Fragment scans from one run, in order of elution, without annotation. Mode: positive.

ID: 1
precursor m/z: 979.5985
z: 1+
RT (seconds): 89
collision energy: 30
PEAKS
1) mass=89.0028;height=80
2) mass=155.0104;height=104
3) mass=208.9879;height=82
4) mass=313.2744;height=999
5) mass=367.6580;height=94
6) mass=393.2437;height=99
7) mass=436.2836;height=149
8) mass=660.7208;height=100

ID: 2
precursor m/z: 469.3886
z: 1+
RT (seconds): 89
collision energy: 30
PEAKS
1) mass=85.0293;height=839
2) mass=189.1210;height=426
3) mass=405.3713;height=466
4) mass=415.3577;height=999

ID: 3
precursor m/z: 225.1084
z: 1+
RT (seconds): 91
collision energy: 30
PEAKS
1) mass=101.0090;height=146
2) mass=119.0194;height=738
3) mass=124.0246;height=88
4) mass=137.0300;height=222
5) mass=142.0351;height=999
6) mass=160.0458;height=371
7) mass=161.0662;height=395
8) mass=176.9497;height=34
9) mass=179.0416;height=39
10) mass=179.0769;height=221
11) mass=183.1135;height=39
12) mass=184.0830;height=50

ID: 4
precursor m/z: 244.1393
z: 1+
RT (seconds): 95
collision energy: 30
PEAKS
1) mass=101.0089;height=209
2) mass=119.0195;height=999
3) mass=124.0245;height=41
4) mass=137.0298;height=279
5) mass=142.0351;height=593
6) mass=143.0560;height=49
7) mass=160.0457;height=207
8) mass=161.0660;height=682
9) mass=179.0768;height=399
10) mass=204.0786;height=36

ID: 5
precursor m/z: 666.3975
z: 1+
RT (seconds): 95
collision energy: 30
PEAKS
1) mass=71.0870;height=266
2) mass=95.0862;height=902
3) mass=184.0741;height=327
4) mass=338.0032;height=287
5) mass=481.3884;height=999

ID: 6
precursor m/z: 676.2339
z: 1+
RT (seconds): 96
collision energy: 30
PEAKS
1) mass=70.9520;height=31
2) mass=184.0736;height=134
3) mass=557.1636;height=317
4) mass=616.1772;height=999

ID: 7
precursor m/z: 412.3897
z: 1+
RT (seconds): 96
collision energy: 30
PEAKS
1) mass=59.0615;height=999
2) mass=70.0296;height=17
3) mass=91.0935;height=18
4) mass=126.0515;height=22

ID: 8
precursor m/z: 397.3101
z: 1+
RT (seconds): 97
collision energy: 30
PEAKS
1) mass=73.9832;height=370
2) mass=143.9703;height=393
3) mass=319.0687;height=440
4) mass=335.2310;height=473
5) mass=397.3071;height=999

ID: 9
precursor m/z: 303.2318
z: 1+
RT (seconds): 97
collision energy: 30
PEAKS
1) mass=58.9211;height=364
2) mass=63.9014;height=284
3) mass=138.8358;height=333
4) mass=303.2315;height=999

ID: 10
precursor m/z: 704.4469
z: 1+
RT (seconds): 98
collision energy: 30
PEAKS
1) mass=68.0064;height=75
2) mass=86.0974;height=280
3) mass=146.9821;height=223
4) mass=184.0739;height=999
5) mass=201.2442;height=94
6) mass=322.6876;height=126
7) mass=489.3537;height=426
8) mass=521.3831;height=569
9) mass=645.3715;height=344

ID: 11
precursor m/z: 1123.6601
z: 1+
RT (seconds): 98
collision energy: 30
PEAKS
1) mass=86.0973;height=62
2) mass=104.1075;height=21
3) mass=125.0003;height=20
4) mass=184.0735;height=999
5) mass=282.7245;height=14
6) mass=493.2899;height=12
7) mass=625.5502;height=15
8) mass=798.5656;height=17

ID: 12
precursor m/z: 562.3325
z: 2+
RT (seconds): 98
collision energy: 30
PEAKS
1) mass=86.0969;height=51
2) mass=91.5542;height=30
3) mass=95.0863;height=43
4) mass=104.1079;height=27
5) mass=125.0000;height=33
6) mass=131.5602;height=23
7) mass=139.1117;height=103
8) mass=162.0224;height=71
9) mass=164.3441;height=26
10) mass=173.0800;height=28
11) mass=179.0488;height=118
12) mass=184.0735;height=999
13) mass=233.0598;height=37
14) mass=242.4837;height=27
15) mass=249.6531;height=25
16) mass=282.1755;height=27
17) mass=308.0913;height=46
18) mass=340.5033;height=25
19) mass=524.3718;height=42
20) mass=854.3394;height=34
21) mass=1007.1579;height=30
22) mass=1106.8925;height=36

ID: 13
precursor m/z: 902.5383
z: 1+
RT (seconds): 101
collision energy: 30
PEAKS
1) mass=95.0863;height=530
2) mass=136.1756;height=621
3) mass=184.0733;height=781
4) mass=315.3509;height=531
5) mass=341.3052;height=999
6) mass=385.3940;height=621
7) mass=398.7484;height=559
8) mass=419.8669;height=537

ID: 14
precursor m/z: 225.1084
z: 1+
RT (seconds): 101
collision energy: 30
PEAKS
1) mass=86.8932;height=37
2) mass=101.0090;height=121
3) mass=119.0195;height=472
4) mass=124.0247;height=111
5) mass=137.0297;height=237
6) mass=142.0351;height=999
7) mass=160.0457;height=320
8) mass=161.0660;height=320
9) mass=179.0766;height=230

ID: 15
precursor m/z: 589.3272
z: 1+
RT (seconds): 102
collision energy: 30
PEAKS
1) mass=51.0454;height=23
2) mass=52.9523;height=22
3) mass=59.0359;height=25
4) mass=59.0614;height=999
5) mass=107.9847;height=28
6) mass=222.0225;height=29
7) mass=298.0438;height=31
8) mass=302.7868;height=31

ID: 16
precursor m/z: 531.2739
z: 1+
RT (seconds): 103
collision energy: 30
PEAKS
1) mass=59.0611;height=37
2) mass=101.0370;height=24
3) mass=119.0860;height=999
4) mass=133.0650;height=79
5) mass=267.7095;height=31

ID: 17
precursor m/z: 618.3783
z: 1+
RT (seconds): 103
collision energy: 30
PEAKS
1) mass=88.1129;height=999
2) mass=110.0209;height=105
3) mass=110.1009;height=119
4) mass=120.9662;height=110
5) mass=207.9980;height=246
6) mass=363.8651;height=122
7) mass=478.0822;height=128
8) mass=506.7485;height=137
9) mass=514.6847;height=122

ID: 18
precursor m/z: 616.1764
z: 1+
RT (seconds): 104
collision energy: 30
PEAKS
1) mass=62.0952;height=48
2) mass=109.9297;height=73
3) mass=142.0751;height=67
4) mass=166.8892;height=63
5) mass=218.2421;height=65
6) mass=498.4351;height=71
7) mass=557.1621;height=657
8) mass=616.1775;height=999

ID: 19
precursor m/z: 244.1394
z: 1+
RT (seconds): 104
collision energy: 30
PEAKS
1) mass=101.0090;height=192
2) mass=119.0194;height=999
3) mass=137.0296;height=319
4) mass=142.0351;height=430
5) mass=143.0563;height=57
6) mass=160.0453;height=151
7) mass=161.0661;height=735
8) mass=175.0864;height=32
9) mass=179.0404;height=38
10) mass=179.0767;height=422
11) mass=184.0813;height=47

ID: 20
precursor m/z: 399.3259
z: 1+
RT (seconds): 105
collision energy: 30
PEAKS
1) mass=136.1209;height=130
2) mass=156.0920;height=170
3) mass=305.0454;height=157
4) mass=381.3127;height=245
5) mass=399.3206;height=999

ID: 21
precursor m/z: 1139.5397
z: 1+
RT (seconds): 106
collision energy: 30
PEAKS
1) mass=86.0973;height=50
2) mass=104.1075;height=105
3) mass=432.4128;height=26
4) mass=510.3917;height=26
5) mass=538.3255;height=24
6) mass=557.1630;height=81
7) mass=596.1352;height=26
8) mass=616.1770;height=999
9) mass=1139.5370;height=34

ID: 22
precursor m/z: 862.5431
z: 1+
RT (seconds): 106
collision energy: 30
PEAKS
1) mass=60.0816;height=34
2) mass=86.0973;height=72
3) mass=104.1080;height=41
4) mass=119.9994;height=40
5) mass=141.8543;height=34
6) mass=184.0734;height=999
7) mass=200.1040;height=37
8) mass=341.3045;height=50
9) mass=359.3065;height=37
10) mass=659.5267;height=59
11) mass=660.0702;height=41
12) mass=728.3523;height=40

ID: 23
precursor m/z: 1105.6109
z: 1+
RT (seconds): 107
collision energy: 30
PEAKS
1) mass=177.8675;height=757
2) mass=395.4522;height=688
3) mass=428.4733;height=875
4) mass=609.8956;height=999
5) mass=616.6107;height=814
6) mass=772.6254;height=759
7) mass=772.7989;height=832
8) mass=1017.4300;height=821

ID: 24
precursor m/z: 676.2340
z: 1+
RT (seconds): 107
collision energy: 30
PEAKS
1) mass=86.0971;height=43
2) mass=98.8778;height=27
3) mass=184.0734;height=560
4) mass=193.8899;height=34
5) mass=221.2794;height=27
6) mass=235.1884;height=32
7) mass=402.8867;height=34
8) mass=557.1641;height=324
9) mass=616.1766;height=999

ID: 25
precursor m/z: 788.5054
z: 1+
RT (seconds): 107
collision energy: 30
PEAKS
1) mass=86.0972;height=106
2) mass=123.0860;height=106
3) mass=184.0735;height=999
4) mass=184.8263;height=132
5) mass=626.6970;height=136

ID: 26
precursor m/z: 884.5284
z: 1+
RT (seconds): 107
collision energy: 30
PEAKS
1) mass=66.0190;height=341
2) mass=184.0738;height=999
3) mass=268.7099;height=428
4) mass=299.0182;height=493
5) mass=383.6770;height=419
6) mass=435.2769;height=432
7) mass=502.9477;height=414

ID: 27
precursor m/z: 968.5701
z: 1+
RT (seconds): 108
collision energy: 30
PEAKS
1) mass=71.0863;height=326
2) mass=79.0550;height=259
3) mass=139.9269;height=281
4) mass=155.0103;height=567
5) mass=184.0739;height=465
6) mass=341.3057;height=999
7) mass=621.0678;height=345

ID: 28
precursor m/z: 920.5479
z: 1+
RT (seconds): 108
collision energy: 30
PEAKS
1) mass=76.9734;height=370
2) mass=76.9782;height=410
3) mass=79.0561;height=368
4) mass=184.0732;height=999
5) mass=191.1232;height=495
6) mass=278.1113;height=450
7) mass=349.6732;height=515
8) mass=495.7007;height=453

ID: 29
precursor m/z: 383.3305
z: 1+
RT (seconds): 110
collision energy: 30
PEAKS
1) mass=56.0594;height=200
2) mass=81.0353;height=188
3) mass=81.0705;height=616
4) mass=95.0862;height=299
5) mass=157.1000;height=238
6) mass=169.0506;height=208
7) mass=272.1332;height=250
8) mass=365.3202;height=603
9) mass=383.3289;height=999

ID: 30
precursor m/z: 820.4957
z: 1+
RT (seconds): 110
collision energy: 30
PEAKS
1) mass=184.0734;height=999
2) mass=221.9067;height=103
3) mass=313.2737;height=196
4) mass=448.1052;height=100
5) mass=729.5088;height=122

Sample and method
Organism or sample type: Homo sapiens
Instrument: Thermo Q Exactive Orbitrap
Sample: clinical group: healthy control; material: whole blood; method: reversed-phase C18, positive mode; extract: methanol; disease state: Healthy control; chromatography: Reversed phase; Phenomenex Kinetex C18 (30 x 2.1mm,1.7um)
Data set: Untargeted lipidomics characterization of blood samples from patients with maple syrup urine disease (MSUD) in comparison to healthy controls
